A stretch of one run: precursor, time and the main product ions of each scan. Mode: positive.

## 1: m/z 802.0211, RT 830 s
104.9917 : 370,
186.9979 : 670,
228.9814 : 490,
268.9983 : 4854,
270.0006 : 716,
351.0021 : 975,
352.0050 : 136,
392.9930 : 1245,
431.9351 : 125,
433.0045 : 6841,
433.7241 : 115,
434.0063 : 924,
474.9966 : 825,
511.0201 : 100,
515.0068 : 10000,
516.0107 : 1037,
556.9967 : 2386,
597.0078 : 2544,
598.0142 : 821,
638.9987 : 2988,
640.9501 : 147,
679.0146 : 2822,
680.0234 : 754,
680.9844 : 102,
720.9948 : 941,
761.0184 : 1658,
762.0180 : 310,
763.0123 : 297

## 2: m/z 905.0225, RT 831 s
64.9775 : 453,
186.9963 : 1227,
228.9808 : 584,
268.9977 : 4338,
269.9985 : 366,
319.0069 : 277,
350.9972 : 1345,
370.9464 : 435,
392.9892 : 4216,
393.0267 : 605,
393.9942 : 354,
433.0040 : 4363,
434.0151 : 148,
474.9934 : 2930,
515.0082 : 10000,
515.9978 : 872,
556.9958 : 3547,
597.0092 : 1437,
638.9931 : 2323,
640.0065 : 1144,
640.9781 : 514,
679.0145 : 1108,
721.0032 : 2058,
722.0104 : 481,
800.8917 : 663,
803.0071 : 898,
843.0193 : 344,
885.0160 : 720

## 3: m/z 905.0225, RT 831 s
268.9989 : 2534,
351.0015 : 1078,
388.3855 : 591,
433.0060 : 3938,
434.0051 : 760,
434.0415 : 723,
515.0068 : 10000,
556.9940 : 1868,
597.0059 : 3374,
638.9988 : 3259,
679.0134 : 2512,
680.0134 : 463,
721.0011 : 5630,
721.9952 : 787,
761.0223 : 498,
762.0157 : 610,
803.0007 : 2471,
803.9996 : 540,
805.0070 : 514,
823.0254 : 1154,
823.6642 : 601,
843.0219 : 849,
885.0067 : 1400,
886.0137 : 859

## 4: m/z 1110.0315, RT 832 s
104.9895 : 425,
186.9933 : 559,
229.9832 : 2172,
268.9949 : 4246,
392.9890 : 1501,
433.0056 : 10000,
434.0067 : 988,
474.9931 : 2238,
515.0059 : 8555,
556.9918 : 1196,
560.5045 : 1190,
597.0022 : 3535,
638.9902 : 1068,
679.0119 : 1968,
721.0008 : 7583,
721.9999 : 4492,
761.0087 : 3230,
803.0027 : 746,
834.4429 : 1194,
843.0181 : 2061,
884.9932 : 3376,
886.0029 : 2245,
925.0104 : 2664,
957.7282 : 823,
966.9996 : 756,
1007.0330 : 501,
1028.1837 : 1168,
1049.0020 : 907

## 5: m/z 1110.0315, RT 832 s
186.9953 : 843,
228.9796 : 1787,
515.0060 : 10000,
556.9904 : 1666,
597.0522 : 823,
679.0118 : 1974,
721.0148 : 2183,
761.0084 : 3523,
780.5375 : 854,
802.9944 : 2177,
843.0161 : 5215,
844.0181 : 707,
845.0182 : 1497,
885.0046 : 2191,
885.9922 : 538,
925.0154 : 1011,
967.0020 : 1359,
1007.0301 : 1592,
1049.0006 : 1251,
1049.1351 : 1616,
1080.4570 : 679,
1089.0234 : 1746,
1090.5593 : 1060,
1110.0159 : 1324

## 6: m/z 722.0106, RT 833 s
64.9779 : 1648,
104.9925 : 484,
105.0277 : 393,
186.9932 : 637,
228.9853 : 10000,
229.9867 : 3242,
268.9984 : 2744,
270.0030 : 1093,
271.9687 : 436,
311.0251 : 1226,
352.9805 : 344,
354.9776 : 342,
392.9912 : 4136,
393.9915 : 3091,
395.0211 : 490,
395.8089 : 158,
397.2701 : 1022,
398.2679 : 620,
433.0020 : 463,
433.0332 : 950,
474.9844 : 671,
476.0021 : 1410,
515.0112 : 318,
516.9763 : 387,
556.9949 : 726,
557.9960 : 617,
682.0234 : 715

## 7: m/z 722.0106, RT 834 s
228.9836 : 3289,
269.0012 : 2546,
351.0070 : 424,
378.9730 : 565,
392.9870 : 3035,
393.9931 : 3066,
397.2767 : 679,
433.0054 : 2113,
433.0358 : 812,
474.9882 : 2817,
475.9959 : 2571,
515.0042 : 3418,
516.0128 : 1031,
556.9963 : 2136,
558.0001 : 10000,
558.9901 : 635,
597.0579 : 593,
600.0161 : 609,
618.9933 : 385,
639.0043 : 1130,
640.0007 : 1945,
680.3287 : 657

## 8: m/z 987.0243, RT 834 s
168.9854 : 1816,
228.9850 : 1973,
268.9960 : 6777,
311.9895 : 1597,
392.9879 : 2981,
433.0056 : 2683,
474.9901 : 3167,
515.0051 : 10000,
516.0204 : 536,
556.9908 : 3516,
557.9918 : 1841,
597.0093 : 2064,
638.9962 : 5566,
679.0040 : 2405,
700.9287 : 820,
720.9984 : 2866,
721.9965 : 2925,
803.0050 : 1892,
845.0043 : 1276,
884.9926 : 1030,
887.9285 : 987,
925.0149 : 2175

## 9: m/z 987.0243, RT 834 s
104.9921 : 1461,
239.0086 : 1339,
351.0017 : 2939,
392.9878 : 1799,
433.0015 : 1815,
474.9902 : 1882,
515.0074 : 10000,
516.0123 : 1035,
558.9575 : 831,
597.0103 : 2378,
598.0035 : 2222,
638.9928 : 613,
644.0962 : 870,
679.0178 : 919,
680.0142 : 1606,
721.0028 : 1553,
722.0021 : 1736,
761.0167 : 3330,
781.4698 : 874,
802.9976 : 3745,
822.9506 : 845,
822.9875 : 1298,
843.0222 : 2993,
844.9999 : 1484,
881.5483 : 685,
884.9973 : 1259,
925.0234 : 1774,
968.0059 : 865

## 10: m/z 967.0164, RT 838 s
64.9786 : 497,
186.9946 : 1318,
228.9830 : 2620,
268.9999 : 2330,
392.9904 : 2354,
433.0012 : 3098,
434.0064 : 991,
474.9931 : 5713,
475.9986 : 553,
515.0119 : 1588,
556.9098 : 501,
556.9955 : 10000,
597.0095 : 444,
638.9998 : 8931,
640.0048 : 684,
679.0076 : 538,
680.0074 : 712,
721.0005 : 6089,
723.2134 : 186,
724.0310 : 418,
761.0116 : 408,
762.0150 : 857,
843.0270 : 1827,
885.6218 : 873

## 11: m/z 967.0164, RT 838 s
228.9818 : 931,
268.9963 : 920,
270.0004 : 1027,
276.9079 : 241,
392.9921 : 477,
433.0026 : 1780,
434.0088 : 1353,
448.9777 : 616,
474.9981 : 1808,
515.0102 : 605,
516.9957 : 421,
556.9951 : 1721,
558.0048 : 932,
639.0012 : 6040,
680.9745 : 514,
721.0016 : 10000,
722.0073 : 1326,
761.9448 : 771,
762.0219 : 1133,
763.0178 : 1077,
803.0070 : 7314,
804.0085 : 782,
845.0197 : 803,
885.0150 : 1663,
967.0089 : 2152

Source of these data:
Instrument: 6560 Q-TOF LC/MS
Study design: Untargeted LC-HRMS lipidomics platform applied to zebrafish liver tissue.
Run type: pooled QC
Dataset: Lipidomics of zebrafish liver tissues
Tags: lipidomics
Accession: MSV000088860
